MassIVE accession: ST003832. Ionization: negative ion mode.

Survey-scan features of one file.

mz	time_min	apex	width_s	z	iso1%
79.865	18.46	3.2e5	6	-	-
363.887	18.46	2.4e5	23	-	-
257.922	18.46	2.1e5	27	-	-
268.918	18.46	2.1e5	10	-	-
483.875	18.46	1.8e5	7	-	-
73.978	18.46	1.7e5	7	-	-
76.200	18.46	1.7e5	7	-	-
355.903	18.46	1.6e5	6	-	-
749.768	18.46	1.6e5	16	-	-
720.770	18.46	1.5e5	22	-	-
288.888	18.46	1.0e5	15	-	-
417.863	18.46	9.2e4	3	-	-
383.889	18.46	7.1e4	9	-	-
439.864	18.46	6.9e4	4	-	-
354.860	18.46	6.6e4	17	-	-
674.303	18.46	6.5e4	7	-	-
586.820	18.48	7.7e4	25	-	-
187.956	18.48	6.7e5	31	-	-
633.298	18.48	6.2e5	17	-	-
295.406	18.48	5.9e5	20	-	-
696.775	18.48	5.8e5	16	-	-
399.885	18.48	5.3e5	28	-	-
614.805	18.48	5.1e5	23	-	-
91.640	18.48	4.8e5	20	-	-
408.884	18.48	4.0e5	15	-	-
237.933	18.48	3.9e5	13	-	-
878.217	18.48	3.9e5	17	2	58
309.951	18.48	3.8e5	27	-	-
180.927	18.48	3.6e5	29	-	-
465.856	18.48	3.5e5	20	-	-
707.774	18.48	3.5e5	17	-	-
99.007	18.48	3.4e5	28	-	-
296.920	18.48	3.3e5	23	-	-
588.837	18.48	3.2e5	20	-	-
767.753	18.48	3.0e5	15	-	-
803.075	18.48	2.9e5	19	3	89
168.962	18.48	2.7e5	35	-	-
103.414	18.48	2.3e5	10	-	-
335.399	18.48	2.1e5	18	-	-
401.079	18.48	2.0e5	10	-	-
590.817	18.48	1.8e5	20	-	-
732.764	18.48	1.7e5	6	-	-
82.973	18.48	1.7e5	32	-	-
468.856	18.48	1.6e5	26	-	-
655.292	18.48	1.5e5	10	-	-
85.752	18.48	1.4e5	9	-	-
420.865	18.48	1.4e5	17	-	-
697.444	18.48	1.2e5	10	-	-
489.854	18.48	1.1e5	20	-	-
248.895	18.48	1.1e5	16	-	-
83.726	18.48	9.9e4	23	-	-
101.012	18.48	9.1e4	12	-	-
394.853	18.48	6.6e4	7	-	-
343.898	18.50	2.8e5	24	-	-
567.832	18.50	2.0e5	4	-	-
620.816	18.50	2.0e5	15	-	-
673.800	18.50	1.8e5	17	-	-
628.832	18.50	1.2e5	19	-	-
612.852	18.50	9.8e4	20	-	-
772.251	18.51	6.6e5	16	2	73
256.927	18.51	4.4e5	28	-	-
190.955	18.51	4.3e5	35	-	-
165.974	18.51	4.1e5	19	-	-
362.892	18.51	3.6e5	21	-	-
246.898	18.51	3.4e5	13	-	-
227.948	18.51	3.1e5	24	-	-
984.180	18.51	3.0e5	4	-	-
454.352	18.51	2.6e5	13	-	-
866.725	18.51	2.4e5	17	-	-
966.019	18.51	2.3e5	20	-	-
102.990	18.51	1.9e5	28	-	-
392.856	18.51	1.7e5	21	-	-
73.728	18.51	1.2e5	26	-	-
498.820	18.51	1.1e5	4	-	-
694.805	18.51	9.1e4	7	-	-
218.987	18.51	8.9e4	6	-	-
293.177	18.51	8.5e4	4	-	-
231.943	18.51	8.1e4	13	-	-
401.889	18.51	5.1e4	6	-	-
601.807	18.53	1.6e5	6	-	-
441.105	18.53	6.1e4	12	-	-
456.896	18.53	5.5e4	22	-	-
228.923	18.53	6.4e5	20	-	-
895.375	18.53	5.4e5	25	-	-
294.891	18.53	4.3e5	7	-	-
334.880	18.53	4.1e5	22	-	-
400.847	18.53	4.1e5	22	-	-
580.314	18.53	4.0e5	19	-	-
944.029	18.53	3.9e5	15	-	-
825.064	18.53	3.2e5	13	-	-
790.078	18.53	2.0e5	9	-	-
205.966	18.53	1.9e5	13	-	-
951.197	18.53	1.8e5	10	-	-
347.865	18.53	1.6e5	16	-	-
600.818	18.53	1.3e5	17	-	-
684.113	18.53	1.3e5	22	-	-
697.110	18.53	1.1e5	27	-	-
478.859	18.53	1.1e5	4	-	-
469.851	18.53	1.1e5	10	-	-
571.823	18.53	7.8e4	7	-	-
368.068	18.53	7.3e4	7	-	-
648.790	18.53	7.2e4	8	-	-
898.212	18.56	3.8e5	16	2	56
754.423	18.56	3.4e5	20	-	-
979.349	18.56	3.1e5	10	-	-
873.719	18.56	2.5e5	12	-	-
270.929	18.56	2.3e5	29	-	-
188.871	18.56	2.0e5	19	-	-
661.452	18.56	1.9e5	13	-	-
400.655	18.56	1.8e5	14	-	-
156.955	18.56	1.7e5	25	-	-
719.433	18.56	1.7e5	16	-	-
334.734	18.56	1.6e5	20	-	-
82.087	18.56	1.6e5	13	-	-
400.834	18.56	1.6e5	23	-	-
225.969	18.56	1.4e5	10	-	-
334.870	18.56	1.4e5	23	-	-
271.938	18.56	1.3e5	7	-	-
645.294	18.56	1.2e5	7	-	-
271.946	18.56	1.2e5	25	-	-
390.923	18.56	1.1e5	4	-	-
96.978	18.56	9.6e4	7	-	-
646.791	18.56	9.6e4	16	-	-
100.959	18.56	9.2e4	19	-	-
145.980	18.56	8.7e4	6	-	-
387.879	18.56	7.9e4	19	-	-
268.808	18.56	6.5e4	7	-	-
686.782	18.58	3.7e5	23	-	-
378.887	18.58	2.5e5	16	-	-
580.815	18.58	2.1e5	19	-	-
527.331	18.58	1.5e5	16	2	79
687.284	18.58	1.1e5	13	-	-
369.387	18.58	1.1e5	12	-	-
350.930	18.58	8.6e4	13	-	-
442.866	18.58	6.9e5	25	-	-
666.784	18.58	5.7e5	19	-	-
560.318	18.58	5.6e5	21	-	-
522.864	18.58	4.5e5	23	-	-
123.971	18.58	4.3e5	38	-	-
633.799	18.58	3.8e5	19	-	-
760.760	18.58	3.3e5	17	-	-
548.829	18.58	3.2e5	22	-	-
759.767	18.58	2.5e5	25	-	-
228.917	18.58	2.1e5	8	-	-
150.963	18.58	2.0e5	32	-	-
76.200	18.58	1.7e5	12	-	-
349.390	18.58	1.6e5	6	-	-
294.882	18.58	1.6e5	15	-	-
146.987	18.58	1.6e5	16	-	-
505.849	18.58	1.5e5	20	-	-
698.277	18.58	1.3e5	4	-	-
354.893	18.58	1.1e5	10	-	-
401.087	18.58	1.0e5	3	-	-
360.895	18.58	9.3e4	12	-	-
485.855	18.58	8.6e4	16	-	-
162.947	18.58	8.4e4	6	-	-
574.822	18.58	7.5e4	9	-	-
655.793	18.58	6.1e4	12	-	-
229.027	18.60	1.8e5	5	-	-
739.763	18.60	5.4e5	19	-	-
162.968	18.60	5.1e5	20	-	-
508.836	18.60	4.8e5	24	1	14
792.247	18.60	4.2e5	26	2	105
294.922	18.60	3.5e5	26	-	-
162.905	18.60	3.4e5	23	-	-
228.840	18.60	3.2e5	14	-	-
79.865	18.60	3.1e5	10	-	-
388.889	18.60	2.9e5	4	-	-
754.757	18.60	2.4e5	12	-	-
706.785	18.60	2.3e5	10	-	-
334.914	18.60	2.2e5	25	-	-
294.769	18.60	1.9e5	15	-	-
315.403	18.60	1.9e5	8	2	58
122.931	18.60	1.9e5	23	-	-
449.862	18.60	1.5e5	23	-	-
356.905	18.60	1.3e5	21	-	-
375.924	18.60	1.3e5	25	-	-
139.000	18.60	1.2e5	34	-	-
85.986	18.60	1.1e5	9	-	-
228.951	18.60	1.0e5	3	-	-
322.889	18.60	9.9e4	8	-	-
439.864	18.60	8.1e4	6	-	-
347.715	18.60	7.8e4	12	-	-
246.930	18.60	7.2e4	6	-	-
486.855	18.60	5.5e4	6	-	-
400.891	18.62	1.7e5	25	-	-
481.888	18.62	1.0e5	10	-	-
845.231	18.63	4.2e5	17	-	-
188.932	18.63	3.7e5	6	-	-
400.897	18.63	3.3e5	25	-	-
147.963	18.63	2.7e5	26	-	-
134.973	18.63	1.8e5	35	-	-
838.398	18.63	1.5e5	9	-	-
139.002	18.63	1.3e5	10	-	-
377.911	18.63	1.2e5	8	-	-
284.959	18.63	1.2e5	16	-	-
634.300	18.63	1.1e5	3	-	-
140.934	18.63	1.1e5	6	-	-
347.909	18.63	1.1e5	9	-	-
81.991	18.63	9.1e4	6	-	-
